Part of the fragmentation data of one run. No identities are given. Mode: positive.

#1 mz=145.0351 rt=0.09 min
56.9652	4
84.9597	100
97.0075	6
99.0440	7
102.9702	28
120.9808	14
121.9657	5
122.0191	73

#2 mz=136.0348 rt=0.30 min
84.9596	10
91.0540	4
97.0075	12
99.0032	12
111.0231	4
113.0188	40
122.0191	100
126.9552	4
136.0349	28

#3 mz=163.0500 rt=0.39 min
55.9348	8
84.9597	100
99.0439	7
102.9702	30
105.0333	16
116.9969	4
117.0546	8
119.9746	3
120.9804	13
122.0190	7
128.9507	29
134.0125	3
135.0076	7
140.0296	41
141.0248	3
146.9614	27
150.0143	8
163.0461	17

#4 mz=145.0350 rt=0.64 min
56.9652	4
84.9597	100
97.0075	7
99.0440	7
102.9701	29
120.9807	16
121.9661	5
122.0191	88

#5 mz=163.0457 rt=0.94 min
80.9452	15
84.9598	39
98.9558	4
102.9703	9
105.0336	6
116.9661	53
117.0548	4
120.9808	8
138.9858	3
139.9822	100
140.0298	17
140.9824	6
163.0460	9

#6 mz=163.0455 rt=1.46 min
80.9452	17
84.9597	46
98.9557	4
102.9703	11
105.0333	7
115.9701	3
116.9661	53
117.0547	4
120.9809	6
134.0124	4
138.9860	4
139.9821	100
140.0297	18
140.9821	5
163.0460	9

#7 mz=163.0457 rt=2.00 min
80.9452	15
84.9597	43
98.9557	3
102.9702	13
105.0337	6
115.9700	4
116.9661	49
120.9809	6
134.0122	4
135.0077	3
138.9864	3
139.9821	100
140.0299	20
140.9823	5
163.0457	12

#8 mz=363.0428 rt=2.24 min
84.9100	7
100.9630	8
118.8658	9
208.0396	15
335.0472	33
353.0594	100
363.0429	44

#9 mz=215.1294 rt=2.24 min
78.1125	2
84.9598	2
144.9187	2
146.0022	2
151.9383	2
157.0262	30
176.9384	4
215.1291	100

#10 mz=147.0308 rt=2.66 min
64.9276	9
69.0339	5
83.0492	10
84.9598	15
88.9527	10
97.0074	18
106.9631	3
120.0238	3
122.0191	23
123.0227	11
123.9644	41
124.0149	100
131.9515	3
138.0336	5
142.0259	12

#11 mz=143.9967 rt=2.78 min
56.9652	7
70.0129	4
79.0180	22
84.9598	100
88.0232	19
97.0076	5
102.9702	25
120.0236	8
120.9808	14
121.9660	7
122.0192	38
134.0123	3

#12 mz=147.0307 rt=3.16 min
64.9275	10
83.0493	5
84.9597	25
86.9560	3
88.9527	10
97.0074	13
102.9702	4
120.9809	4
122.0192	16
123.0227	6
123.9642	54
124.0148	100
142.0255	16
147.0310	4

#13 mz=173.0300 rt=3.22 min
99.0032	12
107.9505	5
122.0191	65
125.9610	6
130.9660	9
132.0034	16
148.9768	23
149.9407	9
150.0141	100
173.0299	4

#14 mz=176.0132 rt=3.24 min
55.9349	25
74.9310	6
84.9598	6
88.9683	6
90.9476	5
97.0075	17
106.9795	5
106.9919	40
125.0024	100
125.9611	7
128.9505	74
135.9454	24
146.9613	73
148.0180	6
153.9560	17
158.0030	8
166.0291	18
176.0133	18

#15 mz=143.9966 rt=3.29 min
56.9652	9
70.0127	5
79.0180	42
84.9597	100
88.0231	32
97.0076	5
102.9702	27
120.0234	7
120.9807	14
121.9660	8
122.0191	41
134.0122	4

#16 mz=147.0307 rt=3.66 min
64.9276	10
69.0339	4
83.0132	4
84.9596	24
88.9526	12
97.0077	14
105.9538	5
122.0192	15
123.0226	10
123.9644	61
124.0148	100
128.0703	3
142.0257	19
147.0311	3

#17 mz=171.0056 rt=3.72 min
99.0032	13
107.9503	3
122.0191	59
125.9608	7
130.9664	6
132.0035	15
148.9770	17
149.9406	7
150.0141	100

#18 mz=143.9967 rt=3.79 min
56.9652	16
70.0128	13
79.0180	95
84.9597	100
88.0231	65
97.0075	7
97.0286	3
102.9702	27
120.0236	7
120.9807	16
121.9660	13
122.0191	51
134.0124	4

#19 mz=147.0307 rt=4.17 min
64.9275	14
83.0129	4
84.9598	22
88.9524	11
97.0074	12
122.0191	19
123.0225	5
123.9643	77
124.0148	100
142.0254	20

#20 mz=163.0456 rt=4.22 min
80.9452	9
84.9597	43
100.0242	4
102.9700	13
105.0335	29
113.9636	3
116.9660	35
120.9805	8
138.0340	9
139.9821	63
140.0297	100
163.0457	50

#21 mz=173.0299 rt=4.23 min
99.0032	13
107.9503	4
122.0191	71
125.9611	3
130.9660	5
132.0034	21
148.9767	13
149.9404	8
150.0141	100

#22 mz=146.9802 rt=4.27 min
64.9275	18
84.9598	21
88.9527	10
97.0076	11
102.9703	3
105.9539	4
122.0190	12
123.9643	83
124.0149	100
142.0255	16

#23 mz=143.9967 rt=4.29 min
56.9652	14
70.0128	11
79.0180	100
81.0143	3
84.9597	60
88.0231	72
97.0075	3
97.0284	4
102.9702	17
120.0237	4
120.9808	10
121.9661	17
122.0191	32
134.0124	3

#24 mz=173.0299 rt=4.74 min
90.9032	9
99.0031	11
122.0191	60
130.9666	4
131.9297	7
132.0034	18
148.9768	10
149.9404	20
150.0141	100

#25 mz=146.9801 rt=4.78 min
64.9276	20
84.9597	4
105.9537	8
123.9643	100
124.0149	26
142.0258	4
146.9802	5

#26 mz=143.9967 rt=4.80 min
56.9652	15
62.9294	8
70.0128	13
79.0180	100
84.9598	53
88.0232	71
97.0283	4
102.9702	15
103.9555	4
120.0236	4
120.9808	8
121.9661	60
122.0192	30

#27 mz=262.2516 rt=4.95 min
84.9596	7
90.9765	13
96.9019	4
178.1593	16
178.2008	3
251.9355	4
262.2525	100

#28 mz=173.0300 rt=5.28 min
90.9033	10
99.0031	10
122.0192	69
125.9612	4
131.9298	7
131.9741	3
132.0035	15
148.9769	12
149.9404	29
150.0142	100
167.9513	3
173.0299	3

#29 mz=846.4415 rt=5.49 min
69.0337	4
107.0855	5
119.0854	100
120.0887	5
129.0544	3
135.0803	31
281.1377	4
415.2112	11

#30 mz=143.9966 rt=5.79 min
56.9652	16
62.9294	8
70.0128	13
79.0180	100
84.9597	22
88.0231	70
97.0284	3
102.9702	6
103.9555	4
120.9808	3
121.9660	41
122.0191	11

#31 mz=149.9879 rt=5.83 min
67.9351	39
86.0065	14
87.0040	100
95.0308	8
96.0092	15
99.0031	18
100.0242	8
105.0334	18
109.0760	5
113.9640	26
122.0192	51
126.9718	31
128.0192	21
131.9742	13
132.0038	7
140.0295	20
140.9511	25
144.9822	15

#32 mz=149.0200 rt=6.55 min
52.9198	5
67.9352	51
86.0063	8
86.0258	8
99.0033	9
105.0333	68
106.0367	7
121.0286	10
122.0192	13
126.9719	51
140.9511	35
144.9824	30
149.0231	100

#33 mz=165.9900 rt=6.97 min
84.9597	100
102.9702	26
120.9807	13
124.0868	7
142.9669	6
143.9967	8

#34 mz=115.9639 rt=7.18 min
59.0608	4
60.0448	3
70.0654	100
71.0294	5
72.0280	13
73.0763	5
74.9377	10
81.0333	5
92.9481	4

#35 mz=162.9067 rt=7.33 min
54.0203	8
72.9372	9
78.0769	7
85.9117	9
105.0334	100
113.9637	41
116.9722	12
121.9570	11
122.0714	16
123.0926	9
131.9740	20
140.0291	14

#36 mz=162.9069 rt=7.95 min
72.9372	12
105.0329	100
112.0057	14
112.9668	13
113.9637	47
116.9716	15
121.9566	27
122.0717	18
130.9768	15
131.9743	21

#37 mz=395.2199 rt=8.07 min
115.9642	12
116.9719	31
116.9841	19
131.0002	24
157.0157	10
158.9954	25
173.0107	30
174.9904	55
177.0054	42
181.0509	11
185.0104	21
187.0262	13
189.0051	74
203.0215	14
209.0845	12
313.1670	33
331.1771	100
349.1881	55

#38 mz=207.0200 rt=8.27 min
84.9597	8
115.9640	100
116.9726	6
133.9745	47
143.9967	4
155.9748	3
156.9906	8
165.1139	4
165.9912	6
184.0013	14

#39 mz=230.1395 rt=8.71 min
62.0855	5
99.0732	8
102.8813	6
118.9493	9
120.9649	26
121.9727	60
148.0868	12
149.0711	8
165.9622	54
184.8889	32
230.1412	100

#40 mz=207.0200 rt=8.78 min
84.9597	3
115.9640	100
116.9721	7
124.0870	3
133.9745	43
148.0869	4
156.9910	9
165.1134	12
165.9905	7
166.0977	4
184.0015	14

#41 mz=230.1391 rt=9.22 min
73.9825	4
75.1009	4
111.1480	4
118.9490	5
119.9570	6
120.9648	8
121.9724	31
148.0869	20
165.9627	32
184.8887	39
189.1133	6
230.1411	100

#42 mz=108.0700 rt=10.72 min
86.9414	13
87.0036	14
108.0684	100

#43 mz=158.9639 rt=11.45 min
58.0622	6
66.0342	12
90.9766	100

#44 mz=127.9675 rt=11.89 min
57.9352	3
59.0608	5
59.9307	4
67.9351	5
82.0652	3
84.0097	5
85.0068	100
85.0397	5
86.9411	8
94.0121	19
104.9515	13
116.9717	5
118.9674	7

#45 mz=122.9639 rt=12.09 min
56.9652	30
70.0127	17
79.0179	100
88.0230	34

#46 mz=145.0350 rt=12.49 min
56.9652	5
62.9294	9
84.9597	100
97.0076	5
99.0440	6
102.9701	28
103.9555	5
116.9717	6
118.9672	7
120.9807	15
121.9660	46
122.0191	69

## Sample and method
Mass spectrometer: Q Exactive
Run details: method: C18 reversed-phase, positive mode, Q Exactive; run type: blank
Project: SEED - - part 1 Jan 2018
MassIVE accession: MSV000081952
